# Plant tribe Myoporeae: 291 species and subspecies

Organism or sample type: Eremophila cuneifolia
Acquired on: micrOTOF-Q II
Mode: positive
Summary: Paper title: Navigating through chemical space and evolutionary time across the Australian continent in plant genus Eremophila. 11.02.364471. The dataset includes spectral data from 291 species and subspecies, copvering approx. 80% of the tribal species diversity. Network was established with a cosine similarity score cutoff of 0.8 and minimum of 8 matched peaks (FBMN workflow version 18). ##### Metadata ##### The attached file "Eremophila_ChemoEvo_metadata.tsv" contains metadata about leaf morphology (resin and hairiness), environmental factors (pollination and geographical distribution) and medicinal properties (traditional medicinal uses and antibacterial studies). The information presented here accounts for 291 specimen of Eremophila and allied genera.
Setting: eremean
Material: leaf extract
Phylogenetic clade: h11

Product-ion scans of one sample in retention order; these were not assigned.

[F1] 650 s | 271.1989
{"MZ": [69.0689, 91.0534, 95.0839, 99.0767, 105.0690, 109.1003, 117.0711, 119.0830, 129.0672, 131.0847, 132.0876, 143.0835, 145.1035, 155.0876, 157.1004, 159.1218, 169.0978, 185.1355], "rel": [150, 322, 155, 128, 1000, 142, 153, 116, 185, 754, 103, 314, 350, 250, 133, 111, 228, 205]}

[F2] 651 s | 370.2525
{"MZ": [95.0839, 105.0701, 109.1007, 125.0952, 131.0849, 145.1022, 155.0839, 169.1036, 173.1317, 185.1304, 187.1476, 197.1347, 253.1955, 271.2044, 289.2139, 299.2018, 300.2021, 317.2104], "rel": [269, 346, 437, 288, 521, 702, 250, 306, 570, 339, 651, 371, 944, 1000, 348, 864, 239, 403]}

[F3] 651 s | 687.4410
{"MZ": [145.1061, 173.1302, 197.1288, 253.1945, 259.1624, 271.2054, 272.2092, 289.2158, 299.2028, 300.2032, 301.2151, 317.2107, 318.2148, 319.2181, 335.2238, 336.2282, 355.2402, 410.8641], "rel": [49, 41, 62, 220, 52, 269, 90, 86, 463, 95, 60, 1000, 208, 41, 322, 78, 37, 47]}

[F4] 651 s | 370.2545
{"MZ": [105.0708, 109.1021, 131.0859, 143.0837, 145.1019, 157.0993, 169.1015, 173.1327, 185.1349, 187.1479, 197.1329, 199.1476, 253.1929, 271.2069, 272.2144, 289.2141, 299.2002, 317.2119], "rel": [414, 378, 474, 303, 810, 207, 378, 455, 225, 587, 280, 234, 525, 1000, 208, 295, 782, 351]}

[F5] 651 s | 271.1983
{"MZ": [81.0707, 91.0542, 93.0698, 95.0859, 99.0797, 105.0699, 109.1007, 131.0863, 143.0861, 145.1014, 155.0863, 157.1052, 159.1153, 169.1044, 173.1261, 185.1320, 187.1471, 197.1316], "rel": [143, 419, 152, 127, 125, 1000, 142, 703, 503, 550, 145, 133, 144, 195, 159, 254, 143, 154]}

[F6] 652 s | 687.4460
{"MZ": [143.0875, 253.1991, 259.1754, 271.2062, 272.2081, 273.2133, 289.2125, 299.1993, 300.2060, 300.3232, 317.2090, 317.3119, 318.2169, 319.2102, 335.2219, 335.3697, 336.2225, 337.2110], "rel": [46, 145, 65, 426, 110, 72, 102, 551, 112, 85, 1000, 69, 238, 60, 280, 44, 74, 42]}

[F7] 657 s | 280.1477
{"MZ": [81.0334, 81.0700, 97.0288, 105.0709, 107.0845, 119.0870, 129.0702, 133.0634, 135.0782, 137.0588, 146.0713, 147.0800, 148.0847, 151.0797, 177.0928, 199.1102, 227.1118, 245.1172], "rel": [296, 109, 197, 297, 152, 104, 200, 1000, 297, 254, 171, 657, 139, 117, 108, 354, 124, 159]}

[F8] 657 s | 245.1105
{"MZ": [79.0545, 81.0343, 91.0552, 93.0685, 97.0283, 105.0693, 107.0835, 109.0658, 117.0692, 119.0852, 129.0681, 131.0845, 133.0676, 137.0547, 141.0712, 146.0705, 147.0823, 199.1139], "rel": [184, 356, 413, 247, 396, 1000, 209, 188, 186, 274, 402, 224, 439, 169, 162, 352, 378, 184]}

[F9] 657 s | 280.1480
{"MZ": [81.0332, 97.0292, 105.0698, 107.0843, 117.0701, 129.0703, 133.0646, 134.0652, 135.0796, 137.0589, 146.0712, 147.0806, 148.0863, 151.0753, 171.1132, 199.1110, 227.1078, 245.1177], "rel": [270, 136, 287, 94, 92, 128, 1000, 144, 193, 237, 165, 757, 157, 106, 104, 251, 155, 164]}

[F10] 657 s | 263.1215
{"MZ": [79.0552, 81.0319, 81.0701, 97.0275, 105.0686, 107.0833, 119.0860, 129.0683, 131.0834, 133.0644, 135.0807, 143.0854, 145.0625, 146.0725, 147.0787, 148.0912, 181.1002, 199.1102], "rel": [266, 343, 231, 490, 933, 196, 289, 311, 211, 1000, 394, 254, 189, 358, 713, 194, 251, 338]}

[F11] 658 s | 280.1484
{"MZ": [81.0336, 97.0298, 105.0698, 119.0857, 129.0682, 133.0647, 135.0796, 137.0606, 146.0726, 147.0803, 148.0873, 151.0748, 159.0791, 171.1176, 181.1010, 199.1096, 227.1064, 245.1184], "rel": [226, 158, 241, 106, 126, 1000, 231, 196, 176, 755, 112, 111, 123, 109, 96, 306, 163, 167]}

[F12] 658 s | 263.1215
{"MZ": [81.0351, 81.0712, 91.0560, 97.0280, 105.0697, 107.0858, 117.0712, 119.0866, 129.0698, 131.0848, 133.0639, 135.0809, 137.0586, 143.0857, 146.0717, 147.0803, 181.1008, 199.1109], "rel": [429, 121, 212, 474, 695, 159, 154, 207, 323, 229, 1000, 222, 193, 182, 285, 554, 160, 280]}

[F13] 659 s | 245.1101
{"MZ": [79.0536, 81.0344, 81.0720, 91.0533, 97.0286, 105.0701, 119.0856, 128.0597, 129.0697, 133.0646, 135.0803, 137.0609, 143.0854, 145.0627, 146.0728, 147.0803, 184.0886, 199.1127], "rel": [215, 350, 267, 438, 393, 1000, 458, 191, 398, 646, 236, 232, 232, 189, 352, 446, 228, 199]}

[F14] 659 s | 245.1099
{"MZ": [79.0543, 81.0334, 81.0685, 91.0551, 97.0278, 105.0698, 109.0637, 117.0707, 119.0849, 129.0699, 131.0826, 133.0656, 135.0806, 143.0866, 146.0729, 147.0804, 156.0937, 199.1129], "rel": [338, 459, 398, 386, 457, 974, 243, 299, 429, 453, 267, 1000, 294, 399, 408, 640, 313, 235]}

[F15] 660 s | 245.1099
{"MZ": [79.0546, 81.0329, 81.0697, 91.0538, 97.0274, 105.0695, 117.0697, 119.0859, 129.0692, 131.0850, 133.0647, 137.0600, 143.0860, 145.0659, 146.0710, 147.0813, 156.0940, 199.1133], "rel": [239, 446, 286, 371, 302, 1000, 223, 254, 555, 172, 720, 205, 193, 179, 355, 357, 183, 207]}

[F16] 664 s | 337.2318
{"MZ": [71.0477, 91.0522, 93.0697, 105.0687, 109.1012, 121.1033, 127.1125, 131.0857, 133.0993, 143.0832, 145.1011, 159.1170, 171.1179, 173.1324, 175.1500, 187.1489, 199.1486, 245.1547], "rel": [348, 272, 439, 837, 271, 312, 348, 641, 512, 478, 1000, 294, 316, 307, 302, 711, 559, 354]}

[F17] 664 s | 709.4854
{"MZ": [187.1499, 189.1560, 199.1494, 245.1521, 255.2117, 256.2078, 273.2207, 274.2265, 291.2299, 292.2327, 301.2146, 302.2203, 317.2053, 319.2256, 320.2282, 337.2361, 338.2397, 339.2345], "rel": [75, 57, 112, 220, 286, 76, 493, 144, 626, 107, 793, 240, 88, 1000, 353, 751, 184, 59]}

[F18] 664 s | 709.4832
{"MZ": [143.1063, 145.1007, 199.1459, 235.1665, 245.1542, 246.1538, 255.2111, 256.2127, 273.2189, 274.2251, 291.2299, 292.2294, 301.2152, 302.2196, 319.2254, 320.2314, 337.2359, 338.2382], "rel": [55, 136, 66, 48, 142, 51, 264, 53, 485, 56, 449, 115, 674, 133, 1000, 279, 733, 213]}

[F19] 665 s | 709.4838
{"MZ": [131.0863, 143.1073, 145.0991, 199.1468, 235.1671, 245.1534, 255.2117, 256.2133, 273.2197, 274.2202, 291.2303, 292.2340, 301.2151, 302.2166, 319.2254, 320.2295, 337.2371, 338.2406], "rel": [48, 58, 115, 85, 51, 179, 227, 46, 465, 98, 521, 114, 719, 128, 1000, 231, 771, 191]}

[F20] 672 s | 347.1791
{"MZ": [71.0497, 83.0864, 151.0365, 161.0607, 165.0544, 185.0626, 189.0530, 199.1107, 203.0676, 241.1192, 242.1293, 243.0990, 244.1084, 271.1323, 272.1434, 311.1624, 312.1645, 329.1701], "rel": [82, 75, 92, 99, 106, 98, 1000, 188, 74, 287, 83, 428, 91, 140, 67, 122, 69, 187]}

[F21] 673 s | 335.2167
{"MZ": [91.0527, 105.0702, 107.0856, 109.1003, 119.0865, 121.1040, 131.0847, 133.1012, 143.0863, 145.1005, 155.0848, 173.1314, 185.1366, 187.1460, 197.1310, 201.1242, 271.2031, 299.2065], "rel": [237, 1000, 201, 340, 205, 207, 562, 297, 245, 661, 431, 361, 204, 206, 717, 207, 242, 293]}

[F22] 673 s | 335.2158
{"MZ": [91.0535, 105.0689, 131.0867, 143.0855, 145.0998, 155.0865, 161.1306, 169.1008, 171.1172, 173.1306, 185.1306, 187.1451, 197.1330, 199.1468, 229.1661, 253.1926, 271.2021, 299.1998], "rel": [316, 812, 509, 455, 554, 704, 230, 243, 250, 528, 301, 376, 1000, 356, 250, 239, 272, 359]}

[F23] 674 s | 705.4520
{"MZ": [173.1320, 197.1312, 199.1503, 229.1561, 243.1356, 253.1949, 271.2062, 272.2134, 289.2151, 290.2167, 299.2004, 300.2021, 317.2111, 318.2194, 333.2017, 335.2203, 336.2205, 337.2256], "rel": [46, 210, 57, 74, 51, 152, 293, 78, 315, 50, 364, 79, 1000, 188, 46, 545, 124, 62]}

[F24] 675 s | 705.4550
{"MZ": [185.1375, 191.1066, 197.1336, 198.1368, 199.1518, 229.1523, 243.1503, 253.1963, 271.2025, 272.2072, 289.2150, 290.2235, 299.1978, 300.2039, 317.2096, 318.2115, 335.2233, 336.2234], "rel": [38, 58, 208, 48, 54, 92, 36, 181, 312, 67, 297, 72, 518, 115, 1000, 214, 471, 119]}

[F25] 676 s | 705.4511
{"MZ": [191.1077, 197.1333, 199.1427, 229.1581, 253.1971, 271.2049, 272.2057, 289.2182, 290.2175, 299.1997, 300.2026, 301.2151, 315.1930, 317.2096, 318.2164, 319.2222, 335.2192, 336.2245], "rel": [73, 256, 60, 129, 114, 260, 77, 251, 109, 380, 124, 70, 61, 1000, 192, 83, 572, 147]}

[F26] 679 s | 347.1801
{"MZ": [71.0487, 125.0945, 133.1091, 161.0551, 189.0518, 199.1190, 201.0595, 203.0733, 205.0453, 207.0645, 215.1148, 219.0653, 221.0786, 231.1046, 243.0966, 259.1351, 329.1744, 330.1811], "rel": [159, 85, 84, 83, 306, 79, 89, 134, 195, 107, 81, 112, 98, 181, 299, 99, 1000, 137]}

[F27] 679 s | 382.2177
{"MZ": [71.0483, 127.1089, 203.0715, 205.0516, 219.0667, 221.0685, 221.1169, 245.1144, 249.1162, 259.1430, 261.1129, 273.1165, 327.2029, 329.1747, 330.1804, 331.2838, 347.1831, 348.1850], "rel": [94, 172, 108, 126, 87, 77, 82, 76, 111, 70, 118, 90, 72, 1000, 267, 87, 956, 129]}

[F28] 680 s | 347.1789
{"MZ": [71.0478, 99.0783, 127.1141, 159.1176, 181.0498, 189.0551, 201.0564, 203.0700, 205.0490, 219.0632, 231.1061, 243.1031, 259.1315, 261.1143, 287.1238, 311.1765, 329.1742, 330.1758], "rel": [99, 126, 89, 68, 102, 272, 122, 321, 130, 106, 154, 400, 107, 180, 109, 85, 1000, 303]}

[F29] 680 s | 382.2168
{"MZ": [71.0503, 127.1113, 203.0682, 205.0487, 205.0789, 219.0621, 221.0878, 231.1051, 249.1097, 259.1228, 259.1681, 261.1146, 262.1154, 329.1727, 330.1754, 331.1803, 347.1847, 348.1899], "rel": [71, 208, 103, 136, 76, 124, 173, 69, 91, 87, 69, 243, 133, 1000, 249, 88, 913, 252]}

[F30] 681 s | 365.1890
{"MZ": [71.0484, 127.1068, 203.0732, 205.0475, 205.0744, 219.0644, 231.1017, 243.1070, 259.1287, 261.1112, 277.1439, 287.1610, 311.1779, 329.1751, 330.1756, 331.1839, 347.1845, 348.1852], "rel": [158, 184, 150, 99, 126, 164, 213, 289, 150, 185, 117, 99, 108, 1000, 279, 121, 923, 358]}

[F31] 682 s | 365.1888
{"MZ": [71.0555, 127.1120, 189.0561, 203.0689, 205.0464, 219.0628, 243.1024, 259.1040, 259.1343, 277.1465, 285.1976, 311.1571, 329.1766, 330.1871, 331.1837, 331.2307, 347.1888, 348.1861], "rel": [103, 185, 143, 278, 108, 161, 305, 133, 107, 231, 111, 107, 1000, 291, 132, 131, 964, 255]}

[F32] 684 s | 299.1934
{"MZ": [71.0492, 121.1015, 131.0852, 143.0853, 144.0900, 145.0683, 145.1014, 157.1004, 159.0853, 169.1022, 172.0860, 173.0950, 185.1324, 199.1493, 200.1506, 201.0933, 201.1281, 299.1977], "rel": [197, 110, 199, 481, 219, 111, 228, 278, 155, 193, 228, 161, 203, 226, 134, 112, 116, 1000]}

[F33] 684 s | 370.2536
{"MZ": [71.0486, 107.0470, 109.0967, 121.0666, 121.1016, 127.1115, 145.1004, 149.0553, 155.0804, 185.1304, 189.1638, 201.1231, 213.1298, 271.2044, 289.2212, 299.1996, 300.2040, 317.2125], "rel": [135, 79, 69, 143, 113, 208, 101, 64, 62, 200, 75, 75, 82, 103, 87, 1000, 250, 167]}

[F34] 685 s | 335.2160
{"MZ": [71.0481, 95.0846, 107.0480, 109.1014, 121.0650, 121.1019, 127.1122, 131.0862, 143.0846, 145.0992, 147.0788, 149.0622, 167.0668, 169.1047, 185.1316, 213.1262, 299.2000, 300.2005], "rel": [468, 208, 255, 321, 646, 606, 444, 250, 314, 310, 208, 255, 243, 199, 500, 262, 1000, 269]}

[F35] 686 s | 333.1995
{"MZ": [69.0677, 71.0489, 93.0700, 95.0872, 107.0478, 121.0645, 121.1002, 127.1107, 131.0840, 145.0986, 149.0596, 159.1165, 167.0716, 185.1327, 213.1257, 299.1986, 315.1995, 317.2095], "rel": [200, 511, 240, 227, 241, 669, 668, 443, 239, 265, 411, 239, 269, 537, 472, 1000, 204, 209]}

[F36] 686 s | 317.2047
{"MZ": [71.0505, 81.0692, 93.0667, 95.0863, 105.0663, 119.0844, 131.0855, 143.0844, 145.1000, 157.1000, 169.1002, 185.1332, 197.1286, 199.1465, 213.1315, 255.2141, 299.1982, 300.2080], "rel": [208, 156, 117, 130, 147, 155, 188, 312, 163, 212, 167, 176, 190, 147, 113, 116, 1000, 138]}

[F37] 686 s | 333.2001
{"MZ": [71.0487, 107.0497, 109.0999, 121.0636, 121.1008, 127.1125, 131.0862, 143.0847, 145.1003, 149.0608, 167.0728, 185.1306, 189.1633, 211.1465, 213.1268, 227.1449, 299.1971, 315.1944], "rel": [486, 348, 317, 514, 695, 420, 224, 221, 317, 292, 254, 615, 214, 218, 341, 234, 1000, 327]}

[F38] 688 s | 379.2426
{"MZ": [95.0821, 105.0698, 109.1000, 127.1092, 131.0874, 143.0867, 145.1031, 149.0596, 159.1158, 171.1149, 187.1471, 189.0882, 191.1057, 199.1459, 201.1613, 255.2106, 273.2224, 301.2187], "rel": [388, 837, 719, 317, 728, 480, 668, 581, 368, 383, 767, 301, 295, 430, 791, 1000, 722, 437]}

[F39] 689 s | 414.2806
{"MZ": [95.0827, 105.0696, 109.1008, 127.1121, 131.0855, 145.1012, 149.0598, 157.1039, 159.1168, 171.1190, 187.1478, 199.1465, 201.1640, 255.2126, 273.2220, 283.2046, 301.2184, 361.2342], "rel": [235, 213, 411, 198, 270, 453, 274, 235, 243, 276, 288, 389, 464, 852, 979, 245, 1000, 874]}

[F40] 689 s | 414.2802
{"MZ": [109.1002, 127.1125, 131.0846, 145.1007, 149.0606, 159.1174, 187.1489, 199.1486, 201.1638, 245.1521, 255.2100, 256.2143, 273.2208, 274.2245, 283.2070, 301.2153, 302.2130, 361.2360], "rel": [359, 225, 443, 406, 293, 248, 313, 332, 490, 169, 1000, 223, 811, 199, 232, 690, 234, 624]}

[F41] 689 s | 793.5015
{"MZ": [245.1385, 255.2235, 273.2242, 301.2141, 302.2347, 317.2126, 319.2277, 320.2184, 343.2304, 361.2366, 362.2432, 363.2410, 379.2442, 380.2527, 381.2493], "rel": [32, 35, 134, 146, 28, 21, 59, 29, 29, 1000, 227, 48, 391, 72, 23]}

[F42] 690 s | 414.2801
{"MZ": [105.0706, 109.1012, 127.1116, 131.0859, 143.0856, 145.1030, 149.0603, 187.1501, 199.1461, 201.1645, 255.2103, 256.2155, 273.2196, 274.2244, 283.2072, 301.2164, 361.2364, 362.2455], "rel": [349, 303, 287, 392, 216, 511, 291, 291, 348, 407, 1000, 209, 924, 325, 245, 647, 677, 202]}

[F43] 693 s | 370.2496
{"MZ": [71.0485, 105.0723, 127.1096, 159.1186, 169.0986, 185.1350, 197.1328, 199.1545, 201.1609, 215.1422, 229.1596, 230.1631, 253.2005, 271.2090, 289.2144, 299.2000, 300.2009, 317.2094], "rel": [107, 152, 151, 123, 95, 92, 225, 123, 118, 189, 305, 97, 126, 172, 125, 1000, 281, 179]}

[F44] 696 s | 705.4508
{"MZ": [189.0872, 191.1092, 197.1325, 215.1515, 229.1603, 253.1997, 254.2008, 271.2069, 272.2112, 289.2141, 290.2197, 299.2011, 300.1962, 317.2124, 318.2101, 335.2174, 336.2325, 337.1963], "rel": [62, 71, 197, 63, 101, 137, 70, 285, 121, 270, 52, 652, 134, 1000, 209, 514, 72, 116]}

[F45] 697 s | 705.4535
{"MZ": [197.1328, 198.1326, 199.1446, 229.1573, 243.1343, 253.1955, 271.2030, 272.2088, 289.2156, 290.2206, 299.1999, 300.2017, 301.2198, 317.2095, 318.2152, 335.2209, 336.2259, 337.2110], "rel": [163, 41, 49, 126, 41, 80, 296, 85, 215, 53, 627, 137, 44, 1000, 225, 372, 118, 60]}

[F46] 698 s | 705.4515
{"MZ": [191.1044, 197.1324, 199.1457, 201.1658, 215.1396, 229.1595, 253.1942, 255.2105, 271.2041, 272.2053, 289.2175, 290.2182, 299.2000, 300.2039, 317.2107, 318.2137, 335.2208, 336.2212], "rel": [35, 142, 27, 24, 25, 89, 131, 21, 260, 64, 164, 25, 539, 110, 1000, 210, 356, 71]}

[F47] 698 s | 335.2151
{"MZ": [71.0488, 105.0687, 107.0819, 119.0821, 127.1089, 131.0844, 143.0844, 145.1013, 155.0846, 159.1165, 169.1005, 173.1342, 183.1137, 185.1291, 197.1319, 253.1935, 271.2030, 299.2017], "rel": [238, 1000, 195, 204, 165, 572, 298, 515, 449, 178, 249, 376, 190, 472, 871, 164, 202, 274]}

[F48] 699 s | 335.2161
{"MZ": [71.0499, 73.0639, 105.0691, 109.1011, 129.0703, 131.0854, 143.0831, 145.1005, 147.1119, 155.0845, 173.1289, 185.1345, 187.1518, 197.1312, 215.1424, 229.1627, 271.2090, 299.2060], "rel": [218, 224, 1000, 235, 235, 531, 390, 597, 231, 756, 368, 601, 218, 835, 246, 242, 263, 245]}

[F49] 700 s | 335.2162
{"MZ": [69.0685, 71.0477, 105.0701, 109.1006, 131.0862, 143.0855, 145.1006, 147.1150, 155.0848, 169.1007, 173.1322, 185.1322, 197.1337, 199.1479, 215.1432, 253.1908, 271.2009, 299.1978], "rel": [185, 181, 1000, 166, 457, 468, 456, 164, 612, 238, 418, 430, 554, 265, 204, 177, 168, 351]}

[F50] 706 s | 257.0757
{"MZ": [69.0436, 91.0532, 93.0712, 95.0834, 103.0556, 107.0895, 131.0492, 132.0534, 147.1178, 151.0357, 153.0192, 154.0208, 163.1487, 165.1069, 173.0588, 203.1806, 255.0646], "rel": [31, 51, 28, 32, 144, 51, 609, 50, 72, 30, 1000, 99, 27, 34, 48, 29, 128]}

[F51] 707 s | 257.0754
{"MZ": [77.0395, 91.0520, 95.0128, 103.0536, 105.0652, 107.0493, 121.1051, 123.0411, 131.0493, 132.0496, 153.0188, 154.0268, 173.0609, 179.0323, 187.0750, 197.0478, 203.1780, 255.0664], "rel": [23, 67, 21, 100, 23, 56, 22, 24, 587, 46, 1000, 48, 27, 29, 21, 24, 27, 105]}

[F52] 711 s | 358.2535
{"MZ": [71.0495, 127.1095, 147.1154, 159.1182, 173.1341, 201.1600, 203.1745, 219.1375, 245.1906, 246.1880, 259.2079, 261.1861, 263.1985, 264.2065, 281.2162, 287.2039, 305.2088, 306.2098], "rel": [151, 260, 147, 254, 171, 135, 138, 167, 1000, 174, 206, 177, 839, 161, 189, 379, 702, 144]}

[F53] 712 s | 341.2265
{"MZ": [71.0458, 109.1005, 119.0858, 127.1132, 157.1132, 159.1150, 167.1103, 183.1166, 193.1173, 203.1740, 207.1416, 219.1334, 233.1839, 245.1896, 246.1851, 263.1950, 264.2027, 287.2047], "rel": [149, 126, 125, 140, 119, 396, 112, 139, 110, 112, 115, 153, 113, 1000, 160, 397, 134, 175]}

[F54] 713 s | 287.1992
{"MZ": [79.0547, 105.0695, 119.0839, 130.0831, 133.0691, 133.1021, 135.1388, 153.0151, 157.1018, 161.0981, 177.0860, 242.0560, 243.0615, 270.0511, 270.1035, 271.0603, 285.0750, 285.1511], "rel": [50, 80, 89, 44, 48, 39, 41, 48, 41, 42, 44, 317, 139, 247, 62, 166, 1000, 76]}

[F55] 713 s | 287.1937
{"MZ": [77.0380, 119.0827, 134.0630, 153.0188, 159.1180, 161.0885, 161.1179, 173.1312, 185.1280, 201.1299, 202.1309, 242.0544, 243.0613, 244.0698, 270.0507, 271.0533, 272.0587, 285.0742], "rel": [37, 42, 42, 70, 54, 44, 44, 61, 49, 47, 39, 189, 64, 61, 161, 127, 44, 1000]}

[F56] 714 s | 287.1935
{"MZ": [81.0342, 81.0709, 119.0878, 133.0585, 145.0939, 147.0869, 161.0941, 185.0862, 187.1451, 201.1256, 227.1813, 242.0567, 243.0593, 244.0643, 270.0493, 271.0554, 285.0762], "rel": [33, 58, 74, 33, 43, 42, 85, 43, 44, 46, 49, 249, 147, 30, 339, 182, 1000]}

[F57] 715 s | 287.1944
{"MZ": [81.0700, 107.0994, 117.0576, 145.0968, 147.0771, 153.0212, 159.0765, 159.1152, 161.0958, 167.9998, 187.1304, 201.1272, 241.1431, 242.0554, 243.0615, 270.0465, 271.0558, 285.0766], "rel": [49, 50, 47, 55, 110, 62, 151, 58, 114, 58, 53, 102, 52, 153, 147, 261, 169, 1000]}

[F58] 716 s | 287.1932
{"MZ": [81.0366, 105.0696, 121.1064, 143.0816, 145.1425, 147.0771, 157.0976, 159.0739, 161.0956, 161.1252, 161.1533, 171.1234, 185.1321, 201.1329, 242.0538, 270.0509, 271.0510, 285.0746], "rel": [103, 173, 115, 111, 98, 198, 114, 111, 257, 80, 103, 84, 83, 156, 152, 486, 201, 1000]}

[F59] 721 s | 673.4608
{"MZ": [109.1027, 175.0718, 187.1431, 189.0944, 199.1507, 227.1431, 231.1354, 245.1528, 246.1606, 255.2117, 256.2185, 273.2189, 274.2228, 283.2048, 283.2417, 301.2153, 302.2210, 319.2262], "rel": [72, 66, 68, 117, 62, 59, 66, 540, 67, 413, 62, 327, 84, 105, 78, 1000, 258, 75]}

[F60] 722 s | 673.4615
{"MZ": [109.0992, 127.1113, 189.0913, 191.1078, 219.1458, 231.1324, 245.1521, 246.1603, 255.2085, 256.2128, 273.2242, 274.2283, 283.2042, 301.2147, 302.2199, 303.2177, 319.2174, 321.1998], "rel": [72, 78, 82, 56, 51, 80, 586, 113, 245, 104, 210, 63, 118, 1000, 272, 61, 71, 68]}
